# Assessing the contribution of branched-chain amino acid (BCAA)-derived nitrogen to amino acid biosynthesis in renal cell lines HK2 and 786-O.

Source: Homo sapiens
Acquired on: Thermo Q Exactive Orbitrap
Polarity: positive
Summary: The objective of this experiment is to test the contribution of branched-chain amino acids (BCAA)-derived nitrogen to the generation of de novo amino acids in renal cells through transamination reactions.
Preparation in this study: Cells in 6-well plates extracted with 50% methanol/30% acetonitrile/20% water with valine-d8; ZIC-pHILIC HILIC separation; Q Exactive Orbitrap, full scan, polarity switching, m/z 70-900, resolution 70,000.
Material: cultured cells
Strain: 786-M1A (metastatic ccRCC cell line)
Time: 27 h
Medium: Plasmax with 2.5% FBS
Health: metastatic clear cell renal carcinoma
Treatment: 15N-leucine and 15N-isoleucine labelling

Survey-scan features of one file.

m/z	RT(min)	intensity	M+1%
98.984	0.41	5.9e5	-
212.105	0.57	8.4e4	-
98.984	0.74	6.4e5	-
235.912	0.95	1.0e6	-
98.984	1.10	6.0e5	-
145.985	1.10	4.2e5	-
237.911	1.15	2.2e5	-
139.050	1.28	8.9e4	-
315.157	1.32	1.1e5	-
250.050	1.34	6.1e5	-
193.094	1.34	2.8e5	-
342.201	1.34	2.0e5	-
275.103	1.34	1.9e5	-
212.084	1.34	1.5e5	-
212.105	1.34	1.4e5	-
339.288	1.36	6.0e5	23
475.296	1.36	3.0e5	-
577.517	1.36	2.2e5	-
385.273	1.36	2.2e5	-
629.548	1.36	1.9e5	-
605.549	1.36	1.8e5	-
627.533	1.38	4.3e5	33
603.533	1.38	3.6e5	-
625.517	1.38	1.3e5	-
680.478	1.41	1.0e6	49
663.451	1.41	7.1e5	58
702.211	1.41	6.7e5	79
610.182	1.41	5.3e5	50
436.341	1.41	4.0e5	-
714.502	1.41	3.5e5	-
429.372	1.41	2.9e5	-
684.201	1.41	2.8e5	55
708.479	1.41	2.4e5	-
253.085	1.41	1.9e5	-
299.257	1.41	1.6e5	-
536.164	1.43	1.1e6	49
628.193	1.43	9.8e5	63
674.461	1.43	7.1e5	-
422.325	1.43	6.9e5	28
740.519	1.43	4.5e5	52
703.212	1.43	4.3e5	-
728.556	1.43	4.2e5	46
722.508	1.43	4.0e5	62
722.997	1.43	3.4e5	-
454.291	1.43	3.4e5	-
490.388	1.43	3.2e5	-
572.362	1.43	3.1e5	77
612.159	1.43	3.0e5	-
690.504	1.43	2.9e5	-
450.341	1.43	2.7e5	-
528.336	1.43	2.5e5	-
430.378	1.43	2.3e5	-
703.543	1.43	2.2e5	-
559.031	1.43	2.2e5	-
550.851	1.43	2.1e5	-
557.173	1.43	2.0e5	-
552.195	1.43	1.8e5	-
741.477	1.45	1.0e6	80
392.185	1.45	1.0e6	28
742.535	1.45	1.0e6	47
631.412	1.45	9.7e5	63
408.294	1.45	9.4e5	-
463.129	1.45	9.1e5	45
223.063	1.45	8.5e5	-
371.100	1.45	8.1e5	28
742.490	1.45	8.1e5	39
167.034	1.45	8.0e5	-
364.268	1.45	8.0e5	-
452.321	1.45	6.9e5	36
121.028	1.45	6.5e5	-
378.283	1.45	5.6e5	-
449.336	1.45	5.4e5	-
261.148	1.45	5.2e5	-
654.437	1.45	4.9e5	-
113.132	1.45	4.7e5	-
422.310	1.45	4.7e5	-
406.137	1.45	4.5e5	-
594.376	1.45	4.5e5	-
692.554	1.45	4.2e5	-
429.238	1.45	4.2e5	-
616.388	1.45	4.2e5	61
733.483	1.45	4.0e5	-
700.484	1.45	3.8e5	-
601.402	1.45	3.6e5	-
570.456	1.45	3.5e5	-
660.415	1.45	3.4e5	-
704.440	1.45	3.4e5	-
618.398	1.45	3.2e5	-
466.337	1.45	3.2e5	-
510.399	1.45	3.1e5	-
436.325	1.45	3.1e5	-
661.421	1.45	3.0e5	-
521.347	1.45	2.9e5	-
556.440	1.45	2.9e5	-
534.355	1.45	2.8e5	-
97.820	1.45	2.7e5	-
645.929	1.45	2.6e5	-
625.393	1.45	2.5e5	-
403.232	1.45	2.5e5	-
748.967	1.45	2.5e5	-
669.420	1.45	2.4e5	-
738.538	1.45	2.4e5	-
464.372	1.45	2.3e5	-
554.388	1.45	1.8e5	-
700.524	1.45	1.7e5	-
598.379	1.45	1.7e5	-
297.241	1.45	1.6e5	-
609.399	1.47	8.4e5	79
702.503	1.47	8.4e5	47
587.386	1.47	7.1e5	55
297.082	1.47	6.9e5	-
81.506	1.47	6.2e5	-
184.073	1.47	6.1e5	-
378.320	1.47	6.1e5	-
726.501	1.47	5.8e5	38
526.394	1.47	5.7e5	-
565.373	1.47	5.6e5	55
81.504	1.47	5.5e5	-
690.540	1.47	5.3e5	51
422.346	1.47	5.2e5	-
689.454	1.47	4.7e5	57
667.442	1.47	4.5e5	57
683.435	1.47	4.0e5	49
255.231	1.47	4.0e5	-
468.388	1.47	3.9e5	-
512.342	1.47	3.7e5	-
705.448	1.47	3.6e5	-
638.401	1.47	3.5e5	53
445.119	1.47	3.5e5	-
81.170	1.47	3.5e5	-
570.420	1.47	3.5e5	-
639.409	1.47	3.3e5	-
540.372	1.47	3.3e5	-
406.352	1.47	3.2e5	-
714.539	1.47	3.0e5	-
81.169	1.47	2.9e5	-
711.469	1.47	2.9e5	111
628.424	1.47	2.7e5	-
703.470	1.47	2.6e5	-
579.389	1.47	2.6e5	-
672.450	1.47	2.5e5	-
727.460	1.47	2.5e5	-
614.482	1.47	2.4e5	-
490.328	1.47	2.4e5	82
658.472	1.47	2.3e5	-
378.248	1.47	2.2e5	-
424.253	1.47	2.2e5	-
183.137	1.47	2.2e5	-
480.352	1.47	2.1e5	-
482.331	1.47	2.1e5	-
656.455	1.47	2.0e5	-
82.951	1.47	1.9e5	-
510.326	1.47	1.5e5	-
742.571	1.49	9.4e5	49
482.368	1.49	9.1e5	-
391.304	1.49	5.0e5	-
468.315	1.49	4.6e5	-
692.520	1.49	4.4e5	53
466.372	1.49	4.0e5	-
543.360	1.49	3.7e5	-
682.428	1.49	3.6e5	63
125.000	1.49	3.6e5	-
731.603	1.49	3.4e5	-
614.445	1.49	3.2e5	-
306.263	1.49	3.1e5	-
332.118	1.49	3.1e5	-
410.310	1.49	3.0e5	-
246.151	1.49	2.9e5	-
610.415	1.49	2.9e5	-
426.306	1.49	2.8e5	-
336.310	1.49	2.7e5	-
377.288	1.49	2.6e5	-
440.282	1.49	2.6e5	-
566.389	1.49	2.5e5	-
691.434	1.49	2.5e5	-
699.469	1.49	2.3e5	-
647.406	1.49	2.0e5	-
686.431	1.49	1.9e5	-
694.420	1.51	8.2e5	80
676.452	1.51	6.9e5	50
689.557	1.51	6.2e5	-
417.335	1.51	6.1e5	-
333.263	1.51	5.5e5	-
554.287	1.51	5.1e5	-
678.468	1.51	5.0e5	-
376.190	1.51	5.0e5	-
171.138	1.51	4.3e5	-
598.353	1.51	4.2e5	-
431.351	1.51	4.1e5	-
289.236	1.51	4.1e5	-
341.153	1.51	3.9e5	-
255.158	1.51	3.7e5	-
399.325	1.51	3.6e5	-
556.302	1.51	3.4e5	-
382.279	1.51	3.3e5	-
319.175	1.51	3.3e5	-
380.336	1.51	3.2e5	-
380.190	1.51	3.2e5	-
645.429	1.51	3.0e5	-
366.284	1.51	2.8e5	-
512.985	1.51	2.8e5	-
713.447	1.51	2.7e5	-
277.179	1.51	2.7e5	-
275.257	1.51	2.7e5	-
622.406	1.51	2.6e5	-
322.258	1.51	2.6e5	-
648.421	1.51	2.4e5	-
740.555	1.51	2.3e5	-
636.422	1.51	2.1e5	-
650.437	1.54	1.0e6	40
429.250	1.54	6.4e5	-
716.433	1.54	6.2e5	72
430.279	1.54	5.2e5	-
569.331	1.54	5.2e5	-
738.445	1.54	4.7e5	69
209.153	1.54	4.7e5	-
272.185	1.54	4.2e5	-
326.305	1.54	4.1e5	-
435.235	1.54	3.7e5	-
338.253	1.54	3.4e5	-
498.309	1.54	2.9e5	-
335.164	1.54	2.9e5	-
313.158	1.54	2.8e5	-
554.326	1.54	2.8e5	-
588.321	1.54	2.8e5	-
662.437	1.54	2.5e5	-
205.085	1.54	2.3e5	-
327.137	1.54	2.1e5	-
375.158	1.54	2.0e5	-
267.122	1.56	1.1e6	-
530.283	1.56	7.7e5	28
343.168	1.56	7.2e5	-
550.349	1.56	6.3e5	39
591.344	1.56	6.3e5	42
236.112	1.56	5.3e5	-
395.242	1.56	5.3e5	-
525.306	1.56	5.1e5	70
159.065	1.56	5.0e5	-
446.274	1.56	4.5e5	-
259.169	1.56	4.4e5	-
613.357	1.56	4.3e5	54
325.158	1.56	4.2e5	-
443.271	1.56	4.2e5	-
413.252	1.56	3.7e5	-
657.383	1.56	3.6e5	63
101.060	1.56	3.6e5	-
679.396	1.56	3.6e5	-
343.132	1.56	3.5e5	-
635.371	1.56	3.3e5	74
235.153	1.56	3.3e5	-
465.284	1.56	3.2e5	-
522.319	1.56	3.1e5	-
508.302	1.56	3.0e5	-
544.295	1.56	2.8e5	-
249.184	1.56	2.7e5	-
451.230	1.56	2.6e5	-
634.405	1.56	2.6e5	-
576.320	1.56	2.6e5	-
225.148	1.56	2.5e5	-
415.319	1.56	2.5e5	-
466.274	1.56	2.4e5	-
510.300	1.56	2.3e5	-
221.095	1.56	2.2e5	-
502.292	1.58	1.1e6	-
163.075	1.58	1.0e6	-
98.984	1.58	9.4e5	-
239.127	1.58	8.3e5	-
503.293	1.58	7.5e5	35
399.245	1.58	7.0e5	38
480.307	1.58	5.8e5	-
416.248	1.58	5.5e5	-
377.232	1.58	5.5e5	-
547.318	1.58	5.5e5	46
481.279	1.58	4.4e5	-
528.307	1.58	4.3e5	-
456.242	1.58	3.8e5	-
431.094	1.58	3.7e5	-
460.274	1.58	3.5e5	-
323.185	1.58	3.5e5	-
155.046	1.58	3.4e5	-
193.101	1.58	3.4e5	-
386.201	1.58	3.1e5	-
696.438	1.58	2.8e5	-
482.322	1.58	2.8e5	-
327.173	1.58	2.7e5	-
221.138	1.58	2.7e5	-
105.033	1.58	2.6e5	-
355.219	1.58	2.4e5	-
118.065	1.58	2.4e5	-
435.213	1.58	2.3e5	-
209.096	1.58	2.2e5	-
524.334	1.58	1.9e5	-
223.096	1.58	1.7e5	-
195.138	1.58	1.7e5	-
496.303	1.60	1.0e6	51
372.222	1.60	9.3e5	-
508.375	1.60	8.6e5	30
207.159	1.60	8.4e5	-
608.387	1.60	6.4e5	-
192.138	1.60	6.2e5	-
526.292	1.60	5.9e5	37
421.258	1.60	5.5e5	-
117.070	1.60	5.0e5	-
662.358	1.60	4.3e5	-
652.410	1.60	4.2e5	-
506.359	1.60	3.8e5	-
342.175	1.60	3.7e5	-
437.253	1.60	3.7e5	-
500.269	1.60	3.5e5	-
224.185	1.60	2.9e5	-
725.556	1.60	2.9e5	-
706.383	1.60	2.8e5	-
569.834	1.60	2.7e5	-
228.195	1.60	2.7e5	-
568.339	1.60	2.7e5	-
426.357	1.60	2.6e5	-
466.256	1.60	2.2e5	-
488.287	1.60	2.1e5	-
520.331	1.62	1.0e6	27
277.128	1.62	8.8e5	-
474.290	1.62	8.7e5	48
358.221	1.62	8.2e5	-
564.357	1.62	7.8e5	-
452.277	1.62	7.7e5	41
436.354	1.62	7.3e5	-
172.133	1.62	7.2e5	-
299.109	1.62	6.0e5	-
459.266	1.62	5.5e5	43
618.332	1.62	5.4e5	-
244.190	1.62	5.0e5	-
544.337	1.62	5.0e5	-
226.180	1.62	3.9e5	-
534.310	1.62	3.8e5	-
204.105	1.62	3.7e5	-
412.217	1.62	3.5e5	-
546.353	1.62	3.0e5	-
408.250	1.62	2.5e5	-
151.111	1.62	1.6e5	-
316.177	1.64	7.7e5	-
494.323	1.64	6.8e5	-
574.305	1.64	6.4e5	-
430.264	1.64	4.7e5	-
452.311	1.64	4.5e5	-
363.177	1.64	4.1e5	-
493.376	1.64	3.4e5	-
398.325	1.64	3.3e5	-
432.323	1.64	3.2e5	-
399.357	1.64	2.9e5	-
105.070	1.64	2.5e5	-
149.059	1.64	2.3e5	-
191.127	1.64	2.2e5	-
438.296	1.64	2.0e5	-
474.217	1.64	1.5e5	-
247.110	1.66	8.8e5	-
408.322	1.66	6.7e5	-
491.360	1.66	6.5e5	-
398.340	1.66	5.6e5	-
179.127	1.66	5.5e5	-
371.326	1.66	4.6e5	-
177.127	1.66	4.0e5	-
223.117	1.66	3.8e5	-
288.289	1.66	3.6e5	-
167.106	1.66	3.6e5	-
239.175	1.66	3.3e5	-
192.085	1.66	2.9e5	-
167.154	1.66	2.8e5	-
482.358	1.66	2.4e5	-
474.254	1.66	2.4e5	-
109.101	1.66	2.3e5	-
256.165	1.66	2.1e5	-
724.394	1.66	1.9e5	-
486.253	1.69	7.1e5	26
416.336	1.69	5.3e5	-
183.101	1.69	2.9e5	-
411.222	1.69	2.8e5	-
153.091	1.69	2.1e5	-
117.091	1.69	2.1e5	-
386.238	1.69	1.9e5	-
155.106	1.69	1.9e5	-
446.259	1.71	9.7e5	-
327.200	1.71	8.2e5	-
367.195	1.71	6.0e5	-
490.284	1.71	5.8e5	-
165.112	1.71	5.7e5	-
298.149	1.71	3.6e5	-
180.101	1.71	3.5e5	-
578.336	1.71	3.3e5	-
636.342	1.71	3.1e5	-
592.316	1.71	3.1e5	-
210.170	1.71	2.8e5	-
622.363	1.71	2.7e5	-
146.117	1.71	2.6e5	-
444.243	1.71	2.4e5	-
430.227	1.71	2.4e5	-
389.178	1.71	1.9e5	-
279.143	1.73	9.3e5	-
323.169	1.73	9.2e5	-
159.047	1.73	8.9e5	-
284.133	1.73	8.7e5	-
416.212	1.73	8.4e5	-
